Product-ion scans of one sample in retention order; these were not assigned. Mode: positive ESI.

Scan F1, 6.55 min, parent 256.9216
(233.901 100); (228.899 46); (215.894 38); (235.866 31); (212.886 29); (253.906 28); (221.129 25); (215.100 24); (197.156 22); (252.025 21); (216.896 20); (217.881 19); (231.937 19); (222.125 18); (252.971 18); (233.940 17); (251.913 17); (234.902 15)

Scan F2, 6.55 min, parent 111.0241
(97.009 100); (97.031 67); (111.025 54); (88.021 52); (100.017 49); (98.034 44); (107.011 44); (99.883 14); (109.065 12); (100.927 11)

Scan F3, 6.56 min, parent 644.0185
(644.010 100); (526.663 38); (459.012 37); (155.130 27); (516.678 26); (510.733 25); (611.602 24); (286.884 23); (642.475 22); (564.609 21); (205.147 21); (595.998 20); (420.874 20); (584.194 19); (586.115 19); (568.701 19); (625.771 17); (494.763 16)

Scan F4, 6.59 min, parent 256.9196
(233.901 100); (251.917 96); (112.084 46); (231.905 46); (234.900 43); (220.848 43); (215.881 33); (233.938 32); (228.905 31); (228.879 27); (239.144 27); (248.910 26); (203.864 26); (225.875 25); (195.871 23); (216.887 21); (253.901 20); (191.859 14)

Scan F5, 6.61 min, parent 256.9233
(233.901 100); (115.965 90); (251.909 88); (117.961 58); (228.887 41); (235.888 36); (95.020 35); (192.877 31); (234.898 31); (232.901 28); (217.864 25); (253.907 24); (216.892 23); (210.888 22); (204.871 15)

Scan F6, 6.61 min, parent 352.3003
(264.270 100); (184.073 46); (265.280 30); (86.101 25); (343.783 18); (343.283 15); (245.932 15); (160.973 14); (350.151 11); (127.048 11); (266.270 9); (312.149 9); (256.259 8); (344.286 8); (131.045 6); (350.193 5)

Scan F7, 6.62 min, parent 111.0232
(88.009 100); (87.007 97); (109.025 89); (99.019 75); (97.014 63); (89.005 55); (99.950 41); (98.960 40); (100.013 35); (92.950 33); (108.943 25)

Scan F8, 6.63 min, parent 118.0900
(118.087 100); (98.987 19)

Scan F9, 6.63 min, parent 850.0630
(808.010 100); (819.474 38); (108.044 34); (388.693 32); (184.073 24); (137.062 22); (646.432 22); (519.326 22); (307.179 21); (550.488 21); (452.971 19); (367.136 19); (809.028 19); (675.079 18); (125.002 17); (496.326 17); (274.116 17); (326.207 17)

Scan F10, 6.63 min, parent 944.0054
(497.264 100); (921.029 92); (96.048 91); (184.073 90); (187.086 87); (435.126 84); (670.982 84); (157.108 82); (663.623 73); (942.144 73); (292.128 72); (843.948 72); (925.075 68); (199.097 65); (860.909 64); (783.524 62); (925.549 61); (610.293 60)

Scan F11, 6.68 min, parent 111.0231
(97.010 100); (99.012 52); (87.008 43); (109.023 34); (100.013 26); (79.995 24); (91.029 23); (100.030 23); (106.013 18); (88.952 4)

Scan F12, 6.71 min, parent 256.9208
(233.901 100); (251.911 39); (215.894 34); (253.906 30); (252.910 23); (211.992 19); (221.902 18); (123.114 16); (177.163 15); (115.964 14); (216.889 14); (251.045 13); (236.892 13); (211.209 13); (195.008 12); (213.889 11); (215.931 11); (141.132 10)

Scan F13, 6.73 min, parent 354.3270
(184.069 100); (331.302 63); (264.264 58); (175.147 29); (137.144 28); (342.776 26); (256.254 25); (119.084 23); (171.115 23); (99.067 23); (155.124 21); (95.086 21); (113.077 21); (235.133 21); (332.816 21); (239.241 20); (118.077 20); (278.773 20)

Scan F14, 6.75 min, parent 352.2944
(264.264 100); (184.072 89); (184.164 18); (317.191 18); (331.319 17); (271.779 17); (117.962 17); (211.133 16); (336.804 12); (331.273 11); (152.960 10); (264.310 6); (191.039 4)

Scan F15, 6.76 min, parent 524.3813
(184.073 100); (506.361 27); (104.110 24); (450.937 15); (251.926 9); (341.303 9); (176.915 7); (258.116 7); (271.171 7); (323.881 6); (375.355 6); (337.116 6); (324.825 6); (465.906 6); (193.890 5); (264.269 5); (165.165 5); (496.741 5)

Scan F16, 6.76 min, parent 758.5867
(184.076 100); (463.923 13); (718.235 12); (263.182 11); (151.849 11); (477.765 10); (526.065 10); (756.532 9); (711.014 9); (330.154 9); (277.137 8); (589.563 8); (372.772 8); (755.526 8); (719.960 8); (676.696 7); (114.972 7); (728.030 7)

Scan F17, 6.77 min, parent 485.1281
(436.030 100); (169.089 95); (181.149 95); (418.230 91); (401.366 81); (483.254 79); (178.929 71); (256.970 71); (374.101 68); (376.243 67); (335.024 65); (250.962 58); (315.267 58); (300.057 57); (477.270 56); (229.050 54); (341.711 51); (299.087 50)

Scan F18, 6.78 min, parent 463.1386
(299.062 100); (225.040 96); (372.104 81); (355.073 45); (223.061 40); (226.041 39); (224.076 37); (442.511 35); (337.172 34); (270.955 32); (433.986 30); (226.060 28); (419.783 27); (118.091 26); (358.852 24); (281.051 24); (181.128 23); (319.220 22)

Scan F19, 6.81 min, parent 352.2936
(184.073 100); (264.269 54); (265.279 19); (77.006 15); (256.252 15); (235.129 14); (128.054 13); (343.294 12); (329.298 11); (185.072 9); (288.870 9); (313.304 8); (253.290 7); (310.924 6); (326.052 4)

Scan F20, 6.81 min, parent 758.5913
(184.076 100); (138.055 12); (185.082 12); (727.621 10); (412.307 10); (259.101 10); (405.161 9); (755.600 9); (166.064 8); (355.178 8); (223.970 8); (218.986 8); (332.056 8); (498.191 7); (756.584 6); (658.082 6); (247.955 6); (366.713 6)

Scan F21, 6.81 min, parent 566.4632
(365.982 100); (521.985 98); (441.768 77); (310.295 76); (289.974 75); (157.096 73); (282.288 68); (216.078 66); (184.067 63); (547.770 61); (104.108 52); (456.759 50); (543.633 48); (406.166 47); (563.266 47); (459.716 46); (433.162 43); (384.859 33)

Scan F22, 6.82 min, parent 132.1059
(132.102 100); (86.097 24); (108.522 16); (100.512 13)

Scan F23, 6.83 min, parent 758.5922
(184.076 100); (185.078 39); (436.833 19); (558.637 15); (755.538 14); (368.698 14); (692.540 13); (174.997 13); (255.005 12); (540.421 12); (286.175 11); (575.504 10); (317.879 10); (626.036 10); (166.059 10); (434.744 10); (564.722 10); (684.839 9)

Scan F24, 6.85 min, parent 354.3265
(264.271 100); (331.305 86); (184.076 80); (185.071 41); (311.270 36); (131.093 36); (217.114 35); (319.279 35); (257.821 27); (332.301 26); (251.818 25); (267.067 24); (325.822 23); (192.997 19); (272.790 19); (333.296 17); (117.976 16); (237.244 13)

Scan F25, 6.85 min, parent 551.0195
(527.992 100); (537.011 74); (538.002 31); (528.032 30); (300.897 30); (221.960 29); (526.014 27); (544.399 23); (325.023 21); (548.728 21); (184.078 21); (275.964 21); (104.104 19); (422.763 17); (473.292 17); (451.951 17); (529.879 17); (494.196 15)

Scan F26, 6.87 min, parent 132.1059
(132.103 100); (86.096 40); (99.516 13)

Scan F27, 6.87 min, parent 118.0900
(118.088 100); (110.018 10)

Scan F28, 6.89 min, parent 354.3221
(184.074 100); (331.298 76); (264.270 51); (185.077 43); (153.124 37); (123.117 32); (265.267 28); (332.307 28); (257.279 27); (343.283 26); (352.085 26); (86.095 25); (250.982 25); (117.073 24); (313.288 24); (337.129 19); (295.838 15); (295.148 10)

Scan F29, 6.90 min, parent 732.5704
(184.073 100); (729.596 20); (711.557 14); (730.581 11); (419.750 8); (488.998 8); (553.523 8); (570.059 7); (634.857 7); (454.228 6); (549.463 6); (408.715 6); (224.105 6); (669.851 6); (709.337 6); (421.077 5); (730.674 5); (594.713 5)

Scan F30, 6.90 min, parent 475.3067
(363.163 100); (419.229 59); (307.109 54); (364.162 39); (251.051 36); (196.941 35); (308.116 32); (134.049 31); (299.918 29); (420.242 28); (473.259 27); (459.387 24); (207.000 24); (433.227 23); (447.782 22); (239.077 20); (421.246 20); (392.185 20)

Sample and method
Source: Homo sapiens
MS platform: maXis
Preparation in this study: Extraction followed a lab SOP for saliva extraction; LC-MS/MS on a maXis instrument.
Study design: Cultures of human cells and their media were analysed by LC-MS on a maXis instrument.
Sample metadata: method: maXis; material: cell culture
Project: Human cell cultures
Accession: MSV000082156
